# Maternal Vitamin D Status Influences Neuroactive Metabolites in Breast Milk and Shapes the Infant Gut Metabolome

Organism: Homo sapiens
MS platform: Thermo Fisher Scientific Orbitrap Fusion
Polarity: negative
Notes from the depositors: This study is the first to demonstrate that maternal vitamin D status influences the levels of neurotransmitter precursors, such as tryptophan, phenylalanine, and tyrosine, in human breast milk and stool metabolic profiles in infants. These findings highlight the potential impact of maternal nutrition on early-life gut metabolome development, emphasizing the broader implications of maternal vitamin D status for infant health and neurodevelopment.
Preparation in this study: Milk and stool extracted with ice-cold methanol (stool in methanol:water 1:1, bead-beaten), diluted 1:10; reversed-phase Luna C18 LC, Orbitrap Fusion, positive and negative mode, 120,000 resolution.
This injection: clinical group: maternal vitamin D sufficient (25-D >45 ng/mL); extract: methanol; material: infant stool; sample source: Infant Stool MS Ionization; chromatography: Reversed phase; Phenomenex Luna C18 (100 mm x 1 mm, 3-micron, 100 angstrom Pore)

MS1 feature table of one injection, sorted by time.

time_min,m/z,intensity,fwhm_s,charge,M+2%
2.30,129.0557,7.6e4,5,-,-
2.31,149.0455,9.8e4,18,-,-
2.31,145.0506,5.0e4,12,-,-
2.32,338.0183,6.5e4,9,1,-
2.32,233.0779,6.4e4,10,1,-
2.32,356.1196,4.7e4,7,-,-
2.32,160.0616,4.4e4,19,-,-
2.32,173.0931,4.0e4,12,-,-
2.32,258.0564,3.8e4,8,-,-
2.32,127.0400,2.2e4,2,-,-
2.32,100.0403,2.0e4,16,-,-
2.33,428.1408,9.8e4,15,1,5
2.33,415.1091,2.7e4,5,1,-
2.34,112.9855,4.5e4,8,-,-
2.35,129.0557,7.6e4,2,-,-
2.35,205.0354,3.0e4,4,-,-
2.37,370.1352,2.7e4,7,-,-
2.37,159.0299,2.5e4,26,-,-
2.37,472.1672,2.3e4,14,-,-
2.37,118.9985,2.2e4,3,-,-
2.38,121.0294,3.9e4,4,-,-
2.38,149.0455,1.2e5,14,1,-
2.38,237.0616,2.4e4,5,-,-
2.39,296.0985,1.1e5,8,1,-
2.39,103.0400,6.5e4,4,-,-
2.39,255.0722,6.3e4,9,1,-
2.39,253.0930,3.3e4,14,-,-
2.39,241.0929,1.8e4,7,-,-
2.40,129.0556,7.6e4,2,-,-
2.40,222.0983,3.4e4,11,-,-
2.40,147.0662,2.0e4,13,-,-
2.41,105.0192,8.0e4,4,-,-
2.41,212.0856,4.6e4,12,-,-
2.41,269.0879,3.0e4,5,-,-
2.41,193.0717,2.6e4,6,-,-
2.41,209.0609,2.5e4,4,-,-
2.41,401.1298,2.1e4,8,-,-
2.42,143.0349,1.1e5,3,-,-
2.42,144.0666,6.7e4,35,-,-
2.42,117.0192,6.5e4,12,1,-
2.43,103.0400,8.3e4,3,-,-
2.44,164.0646,1.2e5,17,1,-
2.44,308.0986,6.0e4,9,1,-
2.44,109.0294,2.0e4,15,-,-
2.45,487.1669,6.0e4,9,1,-
2.45,280.1402,5.5e4,7,1,-
2.45,187.1088,4.7e4,7,1,-
2.45,251.0885,4.4e4,9,1,-
2.45,574.1985,3.7e4,10,1,-
2.45,327.1294,3.5e4,8,1,-
2.45,116.0716,3.4e4,7,-,-
2.45,392.0414,3.3e4,6,-,-
2.45,337.1614,3.2e4,8,1,-
2.45,296.1349,2.9e4,8,-,-
2.45,133.0506,2.4e4,30,-,-
2.46,143.0349,9.1e4,4,-,-
2.46,112.9855,4.5e4,6,-,-
2.46,412.1459,3.7e4,9,1,-
2.46,221.0667,3.0e4,10,-,-
2.46,373.1349,2.4e4,11,1,-
2.47,209.0608,3.2e4,8,-,-
2.47,520.2261,2.4e4,7,1,-
2.47,128.9595,2.1e4,25,-,-
2.48,243.0623,4.5e4,10,1,-
2.48,333.0514,4.4e4,6,-,-
2.48,443.0498,2.1e4,19,-,-
2.49,396.0358,1.2e5,10,1,-
2.49,117.9286,8.9e4,8,-,-
2.49,112.9855,4.9e4,3,-,-
2.49,437.0625,3.3e4,11,1,-
2.49,353.1086,2.7e4,11,1,-
2.49,209.0619,2.4e4,4,-,-
2.51,199.0379,9.8e4,14,-,-
2.51,201.0350,2.7e4,14,-,-
2.51,394.1352,2.5e4,9,-,-
2.51,337.1138,2.4e4,18,1,-
2.52,247.0936,1.2e5,29,-,-
2.52,165.0405,8.3e4,11,1,-
2.52,209.0726,2.5e4,7,-,-
2.52,356.1195,2.5e4,9,-,-
2.52,312.1122,1.9e4,17,-,-
2.56,115.9206,2.6e4,32,-,-
2.57,414.1252,1.2e5,8,1,-
2.57,117.9286,1.1e5,18,-,-
2.57,195.0396,3.7e4,10,-,-
2.57,262.9863,3.0e4,31,-,-
2.57,363.0254,2.3e4,13,-,-
2.57,373.0985,2.2e4,8,1,-
2.57,276.9967,2.0e4,10,-,-
2.57,426.0101,2.0e4,8,-,-
2.57,193.0302,1.9e4,7,-,-
2.57,410.0151,5.0e4,9,1,-
2.57,519.1569,4.3e4,9,1,-
2.57,291.9524,4.2e4,9,-,-
2.59,173.0455,8.8e4,25,-,-
2.59,175.0248,4.6e4,9,1,-
2.59,223.0459,4.2e4,12,-,-
2.59,261.0229,2.2e4,7,-,-
2.59,209.0726,1.8e4,12,-,-
2.60,387.0778,3.6e4,6,1,-
2.62,113.0243,6.6e4,2,-,-
2.62,121.0294,3.9e4,3,-,-
2.63,355.0879,5.2e4,12,-,-
2.63,161.0456,5.4e4,26,-,-
2.63,176.0564,4.1e4,14,-,-
2.63,112.9855,4.1e4,3,-,-
2.64,131.0349,6.4e4,6,-,-
2.64,103.0400,6.2e4,4,-,-
2.64,114.9340,4.5e4,39,-,-
2.67,340.1245,6.6e4,12,-,-
2.67,336.0147,3.2e4,13,-,-
2.67,217.0829,2.4e4,15,-,-
2.67,517.1412,2.3e4,10,-,-
2.68,121.0294,3.8e4,3,-,-
2.68,291.9887,1.9e4,14,-,-
2.68,445.1562,1.8e4,11,-,-
2.69,129.0557,7.7e4,7,-,-
2.70,112.9855,4.1e4,5,-,-
2.71,283.1035,3.1e4,14,-,-
2.72,396.1145,5.0e4,10,1,-
2.72,105.0192,3.5e4,4,-,-
2.72,103.0400,6.1e4,5,-,-
2.72,111.0199,2.9e4,23,-,-
2.72,275.0886,2.2e4,20,-,-
2.75,267.0722,1.0e5,10,-,-
2.75,103.0400,5.4e4,5,-,-
2.75,112.9855,4.5e4,9,-,-
2.77,117.0192,5.7e4,9,-,-
2.77,121.0294,4.1e4,5,-,-
2.77,123.0087,2.3e4,167,-,-
2.78,144.0666,6.3e4,11,-,-
2.80,146.0458,1.1e5,6,-,-
2.80,307.9835,9.7e4,36,-,-
2.80,132.0302,6.1e4,6,-,-
2.81,207.0510,9.2e4,15,1,-
2.81,177.0404,8.8e4,18,1,-
2.84,117.9286,8.3e4,13,-,-
2.84,175.0360,3.2e4,17,-,-
2.85,525.0788,5.8e4,9,-,-
2.85,132.0302,5.3e4,8,-,-
2.87,236.0234,2.3e4,18,-,-
2.88,361.0099,3.8e4,10,-,-
2.88,290.0882,1.8e4,11,-,-
2.89,144.0666,6.4e4,9,-,-
2.89,105.0192,5.9e4,9,-,-
2.90,117.0192,5.9e4,4,-,-
2.91,408.0235,5.6e4,11,1,-
2.91,407.0154,5.3e4,11,-,-
2.91,112.9855,4.5e4,10,-,-
2.91,617.2043,3.9e4,6,-,-
2.91,251.0773,3.9e4,17,1,-
2.91,426.0344,3.5e4,11,-,-
2.92,146.0458,8.6e4,2,-,-
2.92,121.0294,4.1e4,2,-,-
2.92,103.0399,3.8e4,2,-,-
2.94,146.9386,2.6e4,26,-,-
2.95,143.0349,2.7e4,10,-,-
2.98,190.9285,4.7e4,23,-,-
2.98,232.9393,2.1e4,7,-,-
2.99,105.0192,8.4e4,9,1,-
2.99,132.0302,4.2e4,10,-,-
2.99,231.9314,2.8e4,12,-,-
2.99,115.0036,2.4e4,27,-,-
3.00,207.9312,2.8e4,14,-,-
3.00,127.0400,4.3e4,4,-,-
3.01,145.9308,3.2e4,12,-,-
3.03,325.8995,5.5e4,5,-,-
3.03,121.0294,4.5e4,7,-,-
3.03,253.9465,2.0e4,4,-,-
3.04,251.9495,5.9e4,5,-,-
3.04,323.9025,5.1e4,7,-,-
3.04,297.9547,3.3e4,4,-,-
3.05,117.9286,6.1e4,2,-,-
3.06,287.9261,1.1e5,12,1,60
3.06,256.0596,7.6e4,10,-,-
3.06,344.0750,2.9e4,5,1,30
3.06,257.8794,2.5e4,8,-,-
3.06,221.9025,2.2e4,11,-,-
3.06,332.9453,1.8e4,9,-,-
3.07,361.0904,7.8e4,10,1,37
3.07,259.0044,2.5e4,7,-,-
3.07,259.0199,2.5e4,10,-,-
3.07,568.1184,2.4e4,7,1,-
3.08,205.8397,9.5e4,11,-,-
3.08,160.8421,9.4e4,8,-,-
3.08,207.8368,9.1e4,11,-,-
3.08,162.8391,8.3e4,8,-,-
3.08,105.0193,5.2e4,7,-,-
3.08,358.9378,4.8e4,11,1,-
3.08,383.8775,3.2e4,8,-,-
3.08,258.0566,2.4e4,11,1,-
3.08,201.8022,8.6e4,8,-,-
3.08,215.8685,4.7e4,10,-,-
3.08,134.8946,4.2e4,6,-,-
3.08,121.0294,3.9e4,4,-,-
3.08,209.8338,3.1e4,11,-,-
3.08,347.9007,1.8e4,10,-,-
3.09,125.8731,2.7e4,10,-,-
3.09,164.8362,2.7e4,8,-,-
3.09,385.8744,1.9e4,7,-,-
